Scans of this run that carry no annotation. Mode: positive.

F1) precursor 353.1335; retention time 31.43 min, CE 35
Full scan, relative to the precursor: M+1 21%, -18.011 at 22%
182.1117	2
335.1832	100
336.1889	16

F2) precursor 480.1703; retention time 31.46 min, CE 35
233.1057	14
300.7737	17
318.2097	13
325.1041	21
362.2993	12
426.7938	15
444.0352	42
444.7909	100
461.3155	67
462.3210	81

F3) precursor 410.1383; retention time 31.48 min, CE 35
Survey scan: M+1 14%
178.0880	5
213.0757	2
245.9445	2
263.1901	7
264.1499	7
281.0830	100
392.3003	3

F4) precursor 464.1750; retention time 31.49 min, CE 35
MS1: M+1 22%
150.1077	26
177.0187	28
218.9772	38
258.8931	51
261.1465	32
279.1104	44
295.1618	57
312.1891	31
314.9855	100
332.2698	37

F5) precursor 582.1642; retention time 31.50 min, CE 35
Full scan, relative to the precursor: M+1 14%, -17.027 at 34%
188.9948	23
207.0176	40
230.9509	51
249.0447	89
335.1216	16
353.1147	100
389.0895	49
405.8270	13
406.9626	36
442.0599	13

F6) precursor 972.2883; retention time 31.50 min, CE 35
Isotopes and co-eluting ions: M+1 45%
339.2120	41
468.1136	76
486.1447	71
630.1727	17
648.1220	30
792.2172	19
809.6425	21
810.3418	100
843.2957	54
954.3017	34

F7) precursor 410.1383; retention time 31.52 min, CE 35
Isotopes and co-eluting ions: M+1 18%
178.0237	5
213.0333	3
263.0382	6
264.1324	10
281.0692	100
392.1720	2

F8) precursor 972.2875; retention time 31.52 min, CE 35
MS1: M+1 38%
339.1370	48
450.4069	13
468.1943	100
486.1172	44
648.1802	28
792.1445	30
809.7370	43
810.3575	92
843.2060	57
954.3936	18

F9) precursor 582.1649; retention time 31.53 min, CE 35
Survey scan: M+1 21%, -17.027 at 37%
189.0231	17
207.1628	43
231.0925	51
249.0160	78
335.0746	15
353.0204	100
389.1297	52
406.3826	19
407.1409	21
442.0848	21

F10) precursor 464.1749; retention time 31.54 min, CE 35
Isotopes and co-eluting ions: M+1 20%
176.9788	44
218.9971	52
258.7948	58
261.0484	47
279.0229	41
295.0602	49
312.2096	36
314.8563	100
332.1101	56
446.3116	23

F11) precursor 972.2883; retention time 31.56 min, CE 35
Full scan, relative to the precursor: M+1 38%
339.1782	48
468.2858	82
486.1870	63
648.1254	41
681.1340	13
792.2659	20
809.7216	46
810.3520	100
843.2341	52
954.3091	26

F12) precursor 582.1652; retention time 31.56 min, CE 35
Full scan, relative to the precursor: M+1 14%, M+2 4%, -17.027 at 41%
189.0449	20
207.1234	30
231.1607	48
249.0685	82
317.1805	11
335.1273	15
353.1140	100
370.9766	9
389.1936	31
407.0541	28

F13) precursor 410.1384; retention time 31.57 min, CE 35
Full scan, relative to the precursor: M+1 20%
178.0917	4
212.9858	5
245.8240	2
263.0452	7
264.1151	8
281.0950	100
335.0426	2
375.0973	3
392.2331	4

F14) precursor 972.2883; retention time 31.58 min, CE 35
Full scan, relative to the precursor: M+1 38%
339.1350	28
468.1368	58
486.1385	37
648.1092	25
681.1298	14
792.2572	13
810.2585	100
811.2789	16
843.2750	30
954.3659	17

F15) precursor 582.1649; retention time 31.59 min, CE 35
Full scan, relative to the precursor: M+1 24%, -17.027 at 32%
189.0765	21
207.0596	43
231.0984	34
249.0296	86
353.0126	100
370.9263	14
389.1451	42
406.4790	19
407.1476	23
442.1160	15

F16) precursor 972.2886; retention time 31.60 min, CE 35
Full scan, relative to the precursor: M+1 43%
339.1953	51
393.1647	15
468.3538	88
486.1077	58
630.0916	15
648.2401	27
792.1964	28
810.1821	100
843.4151	45
954.3737	41

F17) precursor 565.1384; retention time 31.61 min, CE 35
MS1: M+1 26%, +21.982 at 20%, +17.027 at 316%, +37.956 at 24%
234.9588	58
272.2356	60
385.1759	53
389.3704	82
403.2228	59
405.2377	94
451.7257	61
520.0110	53
546.2951	100
547.1898	95

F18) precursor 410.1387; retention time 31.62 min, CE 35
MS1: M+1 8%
123.0315	2
178.0396	6
213.1096	5
263.0587	8
264.0465	9
281.0876	100
392.2940	3

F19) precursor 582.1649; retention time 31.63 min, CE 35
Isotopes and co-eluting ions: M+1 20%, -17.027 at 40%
188.9843	25
207.0493	53
231.1626	56
249.1018	97
334.9673	18
353.0145	100
389.0350	62
406.3749	22
407.2200	26
442.2631	16

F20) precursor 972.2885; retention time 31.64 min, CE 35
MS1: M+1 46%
339.2644	51
468.2130	91
486.3268	40
630.3316	17
648.2867	36
681.2654	19
792.3708	19
810.3682	100
843.3968	46
954.3215	31

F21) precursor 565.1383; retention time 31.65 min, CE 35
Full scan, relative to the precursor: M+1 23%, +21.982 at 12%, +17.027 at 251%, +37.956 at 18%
363.1901	50
376.3027	44
435.6513	44
442.2067	48
447.1343	76
473.9510	58
501.2622	58
519.4548	43
546.3618	81
547.2531	100

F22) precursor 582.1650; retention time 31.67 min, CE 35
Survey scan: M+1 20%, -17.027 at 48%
189.0821	32
207.1297	52
230.9848	54
248.9858	92
334.9688	23
353.1951	100
389.1580	41
406.2724	22
407.1650	26
442.2577	24

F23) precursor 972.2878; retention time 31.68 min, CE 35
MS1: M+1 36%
339.1655	40
393.2524	12
468.2939	80
486.1938	66
630.1157	19
648.3690	28
680.8287	12
810.2507	100
843.2339	47
954.2913	30

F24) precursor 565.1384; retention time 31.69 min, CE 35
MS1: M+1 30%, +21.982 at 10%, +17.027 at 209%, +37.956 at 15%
193.0952	29
353.1743	43
389.3589	34
403.3468	51
432.8805	74
504.2016	35
528.5646	45
529.2106	54
546.4313	100
547.3537	78

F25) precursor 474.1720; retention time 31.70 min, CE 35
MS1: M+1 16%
327.1880	100
345.1548	26
456.2158	20

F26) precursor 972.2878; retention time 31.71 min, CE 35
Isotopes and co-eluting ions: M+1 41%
339.2306	53
468.1600	91
486.2048	52
629.9781	21
648.2605	24
792.1822	37
810.2526	100
843.2546	49
953.8508	14
954.4868	25

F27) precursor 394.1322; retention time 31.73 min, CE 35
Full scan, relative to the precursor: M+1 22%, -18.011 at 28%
143.0005	4
168.0638	12
186.0726	6
214.0713	100
232.1208	85
238.1866	5
247.0631	5
256.1299	5
358.2736	6
376.2160	17

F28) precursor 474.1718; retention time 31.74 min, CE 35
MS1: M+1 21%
327.1629	100
345.1613	26
456.2323	18

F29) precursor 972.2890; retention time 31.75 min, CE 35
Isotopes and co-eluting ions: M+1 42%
339.1388	40
468.1382	85
486.2568	40
630.2283	12
648.2858	30
792.1972	17
809.2003	10
810.2906	100
843.3309	42
954.4512	23

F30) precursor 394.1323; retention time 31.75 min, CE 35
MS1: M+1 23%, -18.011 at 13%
127.0431	3
143.0294	6
167.9914	15
186.0967	4
214.1251	100
231.9626	76
238.1544	5
247.1206	4
358.2827	8
376.2682	21

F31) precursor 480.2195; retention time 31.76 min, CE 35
248.2550	11
333.1929	5
377.2845	55
395.1775	100
462.2996	3

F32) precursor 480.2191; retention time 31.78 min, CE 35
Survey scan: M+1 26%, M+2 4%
248.2190	10
333.2779	5
377.2868	56
395.1797	100
462.2141	2

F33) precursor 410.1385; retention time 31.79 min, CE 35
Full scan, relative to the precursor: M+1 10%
178.1590	5
245.8383	3
263.0729	6
264.0529	9
281.0655	100
392.2829	3

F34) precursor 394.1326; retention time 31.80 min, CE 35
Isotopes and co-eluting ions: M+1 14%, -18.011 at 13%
143.0504	4
167.9922	12
186.1456	6
214.0530	100
232.0979	75
238.1038	5
247.1388	5
328.2234	4
358.2941	5
376.2290	17

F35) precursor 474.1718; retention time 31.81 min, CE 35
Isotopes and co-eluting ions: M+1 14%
327.1431	100
345.2028	27
456.2065	19

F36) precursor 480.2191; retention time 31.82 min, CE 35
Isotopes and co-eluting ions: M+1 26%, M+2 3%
248.1521	10
333.2570	4
377.2789	54
395.1782	100
462.2185	2

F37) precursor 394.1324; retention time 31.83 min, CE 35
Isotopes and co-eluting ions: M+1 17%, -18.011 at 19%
143.0688	6
151.0818	10
168.1074	12
186.0718	7
214.0841	100
231.9832	86
238.1251	6
247.1347	6
358.2317	6
376.2787	20

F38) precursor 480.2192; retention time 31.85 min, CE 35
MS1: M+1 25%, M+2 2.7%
248.1387	10
333.2827	4
377.2681	55
395.1703	100

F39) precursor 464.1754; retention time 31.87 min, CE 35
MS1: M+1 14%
150.1204	32
177.0537	34
219.0516	55
258.9085	71
261.1426	23
279.0261	72
295.1598	49
312.2372	41
315.0425	100
332.2640	40

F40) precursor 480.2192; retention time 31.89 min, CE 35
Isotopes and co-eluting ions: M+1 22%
248.2198	10
333.1261	4
377.2888	54
395.1780	100

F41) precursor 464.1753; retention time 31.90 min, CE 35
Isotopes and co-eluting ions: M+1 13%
177.0587	45
219.0737	34
258.9413	48
260.8948	45
279.1155	35
294.9359	53
312.2012	30
314.9014	100
332.1979	48
446.2615	34

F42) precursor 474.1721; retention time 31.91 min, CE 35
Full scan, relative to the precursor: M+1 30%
327.1472	100
345.1345	25
429.3708	5
430.3308	3
455.4574	2
456.2458	21

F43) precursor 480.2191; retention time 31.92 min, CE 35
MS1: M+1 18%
248.2670	9
333.2197	4
377.2999	51
395.1849	100

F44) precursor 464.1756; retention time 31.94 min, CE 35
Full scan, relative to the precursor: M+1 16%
177.0397	38
218.9584	52
259.0372	52
261.1195	35
278.9712	29
294.9244	87
312.2309	35
314.8687	100
332.2298	58
446.4982	21

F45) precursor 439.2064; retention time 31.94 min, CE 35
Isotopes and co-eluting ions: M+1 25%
249.1256	100
250.2339	10

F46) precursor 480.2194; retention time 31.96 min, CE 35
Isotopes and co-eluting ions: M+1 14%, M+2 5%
248.2543	10
333.1460	4
377.2689	53
395.1601	100

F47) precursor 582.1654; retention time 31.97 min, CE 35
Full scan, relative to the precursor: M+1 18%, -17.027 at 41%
189.0608	16
207.1517	60
230.9474	62
249.0763	93
353.1098	100
388.9826	64
405.3156	15
406.0638	21
407.0389	29
442.1753	28

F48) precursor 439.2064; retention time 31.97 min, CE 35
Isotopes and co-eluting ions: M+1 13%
217.0731	2
249.1595	100
250.1438	9

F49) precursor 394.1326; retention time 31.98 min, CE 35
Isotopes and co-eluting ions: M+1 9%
143.0612	4
151.0704	7
168.0070	14
186.0344	7
214.1340	100
232.1091	70
237.9861	5
247.0910	6
358.2779	5
376.2559	15

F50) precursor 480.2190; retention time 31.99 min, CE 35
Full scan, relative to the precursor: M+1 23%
248.1384	9
333.1820	5
377.3659	49
395.1347	100
462.2502	2

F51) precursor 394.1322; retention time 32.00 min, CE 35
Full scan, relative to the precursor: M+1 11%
151.1290	7
168.0491	17
186.0803	8
214.0536	100
231.9788	80
238.0761	4
247.1636	6
256.1962	4
358.2925	7
376.1362	18

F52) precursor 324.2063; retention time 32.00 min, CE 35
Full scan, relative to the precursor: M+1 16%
212.1186	3
268.1550	100

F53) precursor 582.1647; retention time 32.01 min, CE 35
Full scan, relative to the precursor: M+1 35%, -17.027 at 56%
188.9737	24
207.1274	44
231.0479	42
249.0624	95
335.0216	15
353.1168	100
389.0681	38
406.9445	43
442.2177	27
563.5855	18

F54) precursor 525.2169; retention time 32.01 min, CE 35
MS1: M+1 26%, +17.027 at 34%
231.2130	6
327.2875	16
345.1065	34
349.2188	11
363.1690	12
444.9860	5
450.3125	8
454.5474	5
489.2740	6
507.2485	100

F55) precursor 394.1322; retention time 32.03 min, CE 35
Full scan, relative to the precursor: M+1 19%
143.0681	6
151.0062	6
168.0522	15
185.8992	6
214.0628	100
232.0128	74
238.1841	4
256.1685	4
358.1943	9
376.3286	15

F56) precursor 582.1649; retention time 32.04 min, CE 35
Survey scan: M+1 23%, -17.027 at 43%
189.1134	31
207.1460	55
230.9671	32
249.0330	76
335.0097	23
353.2307	100
389.1528	51
405.3653	17
406.2393	16
407.1256	29

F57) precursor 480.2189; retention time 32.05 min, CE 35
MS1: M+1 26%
248.2172	11
333.3321	5
377.2769	51
395.2363	100
462.2114	4

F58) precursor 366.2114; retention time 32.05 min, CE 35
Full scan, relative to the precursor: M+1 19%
133.1241	21
150.9558	39
162.9482	18
168.8669	27
190.8681	18
313.1428	17
330.9057	100
347.2310	19
348.2460	81
348.9956	45

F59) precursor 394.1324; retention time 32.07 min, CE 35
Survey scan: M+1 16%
143.0869	5
150.9559	6
168.0465	12
186.0286	6
214.0538	100
232.0755	84
238.1145	4
256.1129	5
358.2456	6
376.1787	19

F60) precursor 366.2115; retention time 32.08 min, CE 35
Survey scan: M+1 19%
151.0063	28
162.8173	20
168.9235	25
186.0529	7
191.0461	17
198.0589	8
330.0352	14
330.8676	100
348.3326	49
349.0003	26

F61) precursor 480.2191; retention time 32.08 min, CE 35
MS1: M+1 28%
248.1727	10
333.2277	4
377.2676	49
395.1911	100
462.2027	2

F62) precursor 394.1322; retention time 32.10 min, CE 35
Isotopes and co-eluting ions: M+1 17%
143.1148	4
151.0754	8
167.9442	12
185.9171	7
214.0444	100
231.9576	78
256.1061	4
328.1591	3
358.2466	7
376.2967	12

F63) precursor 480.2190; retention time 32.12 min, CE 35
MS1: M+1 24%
248.2682	9
333.2361	4
377.2967	54
395.1544	100

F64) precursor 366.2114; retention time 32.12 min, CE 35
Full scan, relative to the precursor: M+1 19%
133.1103	20
150.9960	55
162.9398	36
168.1499	22
169.0226	41
190.9993	31
312.8906	33
331.1978	64
347.9884	84
348.7648	100

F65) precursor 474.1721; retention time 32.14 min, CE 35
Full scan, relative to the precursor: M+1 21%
327.2412	100
345.1461	28
456.1750	18

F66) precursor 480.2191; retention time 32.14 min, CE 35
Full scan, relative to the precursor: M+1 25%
248.2279	10
333.2482	4
377.2806	50
395.1574	100
462.2155	2

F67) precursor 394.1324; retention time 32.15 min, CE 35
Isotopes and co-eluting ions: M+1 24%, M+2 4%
143.1021	5
151.1139	8
168.0023	12
186.1077	5
214.0611	100
231.9776	78
256.1389	3
328.1866	4
358.2201	5
376.1405	21

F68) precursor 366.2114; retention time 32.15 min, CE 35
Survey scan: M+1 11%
151.0388	50
162.9113	51
168.0791	11
168.8825	70
185.9928	21
191.0533	23
313.1395	27
331.2581	38
348.1891	100
349.0636	68

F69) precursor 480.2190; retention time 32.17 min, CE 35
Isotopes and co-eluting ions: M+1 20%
248.2146	11
333.2409	5
377.3044	55
395.1779	100

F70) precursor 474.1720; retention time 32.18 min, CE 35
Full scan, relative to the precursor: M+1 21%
327.1520	100
345.2187	27
456.1723	19

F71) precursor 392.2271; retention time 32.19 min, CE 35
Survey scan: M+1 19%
121.0619	17
139.1375	20
149.0641	97
150.0257	19
166.0753	18
167.0928	100
212.1056	66
230.0503	59
234.1544	27
374.2350	68

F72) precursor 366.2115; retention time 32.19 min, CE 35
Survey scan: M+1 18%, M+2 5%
150.9329	76
163.0628	42
169.0090	29
191.0370	29
312.8317	30
330.1514	50
331.0482	100
348.1311	94
348.7900	81
356.9231	32

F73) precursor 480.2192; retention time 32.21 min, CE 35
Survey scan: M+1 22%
248.2197	9
333.2379	6
377.3040	52
395.1860	100
462.3187	2

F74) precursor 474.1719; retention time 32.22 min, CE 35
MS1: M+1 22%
327.1864	100
345.1627	22
429.2610	2
455.4164	3
456.3134	17

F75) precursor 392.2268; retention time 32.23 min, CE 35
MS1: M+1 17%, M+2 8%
121.0549	14
149.0187	100
150.0569	20
166.9915	87
212.0620	22
230.1247	24
234.1052	32
278.9295	31
374.0740	58
383.0338	18

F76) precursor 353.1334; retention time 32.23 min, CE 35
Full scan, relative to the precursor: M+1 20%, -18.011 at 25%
224.0471	9
335.1535	100
336.1175	17

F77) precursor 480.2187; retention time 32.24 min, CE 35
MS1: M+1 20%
248.1667	12
333.1838	4
377.3060	52
395.1366	100
462.0450	2

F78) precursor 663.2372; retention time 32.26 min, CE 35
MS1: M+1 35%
249.1824	8
305.1945	4
495.3110	3
525.3311	100
526.3417	7

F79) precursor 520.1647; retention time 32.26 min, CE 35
147.0125	23
162.8757	22
165.1536	20
309.0923	62
321.0120	100
323.1252	39
338.9825	70
484.3802	25
485.0551	43
502.5259	46

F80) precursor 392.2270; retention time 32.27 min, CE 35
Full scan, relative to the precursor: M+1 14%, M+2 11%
149.0962	71
150.0315	31
166.9550	100
212.1126	20
234.1502	14
280.0629	16
348.1382	12
364.3663	38
374.3054	55
383.0067	16

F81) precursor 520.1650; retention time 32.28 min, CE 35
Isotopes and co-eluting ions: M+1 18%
147.0371	23
162.9573	29
165.0020	22
308.9008	83
320.3104	34
321.0693	100
323.0940	39
338.8188	84
484.8596	54
502.6722	29

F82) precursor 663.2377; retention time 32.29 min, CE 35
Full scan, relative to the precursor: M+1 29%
249.1568	7
305.2823	3
495.3392	3
525.3585	100
526.3611	5

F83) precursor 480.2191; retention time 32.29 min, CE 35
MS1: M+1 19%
248.1796	10
333.2166	4
377.2805	58
395.1673	100
462.4823	3

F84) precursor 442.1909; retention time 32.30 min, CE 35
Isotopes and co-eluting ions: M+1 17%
163.0344	7
249.0679	10
250.1674	4
251.2209	7
302.7320	4
320.2793	5
320.9943	57
338.8651	100
423.2321	4
424.3139	5

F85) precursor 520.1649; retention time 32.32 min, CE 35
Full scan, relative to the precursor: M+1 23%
147.0126	22
162.9147	26
165.0676	27
308.9386	73
321.1183	100
323.1497	45
339.0600	92
484.7025	80
502.0311	31
502.8840	27

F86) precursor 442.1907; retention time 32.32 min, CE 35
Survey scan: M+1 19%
162.9439	9
249.1186	13
250.2245	5
251.1998	10
302.7833	7
320.2707	16
321.0076	72
338.1177	17
338.9731	100
424.2124	7

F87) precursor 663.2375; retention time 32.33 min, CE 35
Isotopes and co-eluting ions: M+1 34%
249.1998	8
305.1709	2
347.2936	2
495.4035	4
525.3544	100
526.3338	8

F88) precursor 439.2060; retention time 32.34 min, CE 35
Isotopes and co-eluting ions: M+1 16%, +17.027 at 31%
249.1187	100
250.2310	8

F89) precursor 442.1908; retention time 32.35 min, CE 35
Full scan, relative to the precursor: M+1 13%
162.8154	8
249.1182	7
250.2086	5
251.2080	7
302.9421	5
320.2585	11
320.9885	53
338.3610	34
339.0915	100
424.3003	6

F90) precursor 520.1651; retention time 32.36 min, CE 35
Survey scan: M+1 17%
147.0783	16
162.9556	18
165.0753	21
309.0250	58
320.9258	100
323.0983	36
338.8705	64
484.7657	47
502.3336	22
503.0481	21

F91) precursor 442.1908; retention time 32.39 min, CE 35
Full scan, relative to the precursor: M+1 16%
162.8781	7
249.0720	2
250.2456	2
251.1906	2
302.9190	3
321.0937	49
339.0856	100
356.0285	2
374.0586	5
424.0854	3

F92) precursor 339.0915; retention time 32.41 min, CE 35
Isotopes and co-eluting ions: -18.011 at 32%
126.8967	4
144.8982	4
159.0069	5
162.8996	18
176.9810	12
298.0831	4
302.9525	9
321.0167	100
321.9383	5
329.9717	5

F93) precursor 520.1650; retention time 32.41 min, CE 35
147.0849	30
162.8712	31
165.0806	34
309.0988	89
321.1792	76
323.1575	60
326.7811	23
338.9643	100
484.8209	85
502.4326	87

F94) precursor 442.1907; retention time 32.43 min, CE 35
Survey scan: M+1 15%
162.8551	4
249.1933	2
302.7147	3
320.3540	15
320.9950	35
338.9680	100
374.1638	4
423.3291	2
424.3164	3

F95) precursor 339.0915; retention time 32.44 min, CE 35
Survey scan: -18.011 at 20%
159.1608	6
162.9720	13
177.1217	6
253.1241	17
260.9930	6
298.0504	12
302.7292	7
309.8512	6
321.2023	100
329.7927	11

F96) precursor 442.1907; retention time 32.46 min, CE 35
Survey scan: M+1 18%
162.9097	5
303.0436	4
320.3078	9
321.0131	37
338.8387	100
374.2873	2
424.3432	3

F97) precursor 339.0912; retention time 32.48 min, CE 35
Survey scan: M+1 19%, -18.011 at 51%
159.0901	11
163.1429	9
176.8796	10
253.1513	11
254.2234	7
294.9947	7
303.2976	10
320.2504	31
321.1319	100
322.1054	8

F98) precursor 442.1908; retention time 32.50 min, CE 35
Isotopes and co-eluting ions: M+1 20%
144.9453	2
162.9457	6
249.1665	3
302.7249	3
320.2732	15
321.0494	52
338.3629	31
338.9809	100
374.1410	4
424.2336	5

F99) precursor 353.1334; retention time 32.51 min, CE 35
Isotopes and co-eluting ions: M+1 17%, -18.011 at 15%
182.1249	3
224.0948	5
335.1599	100
336.2107	17

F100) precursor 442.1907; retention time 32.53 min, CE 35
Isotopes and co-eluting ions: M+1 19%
162.9618	5
213.1645	2
249.1534	2
302.9593	3
320.1058	8
320.9759	54
338.8364	100
423.3424	2
424.3077	3

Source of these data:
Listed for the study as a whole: Petroselinum crispum, blank sample
Mass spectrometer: LTQ-FT (Thermo Fisher Scientific)
Run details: organism: Petroselinum crispum; treatment: cultivation shelf grown, 34S labeled; tissue: root; cultivar: Paramount
Data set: LC-MS analysis of parsley
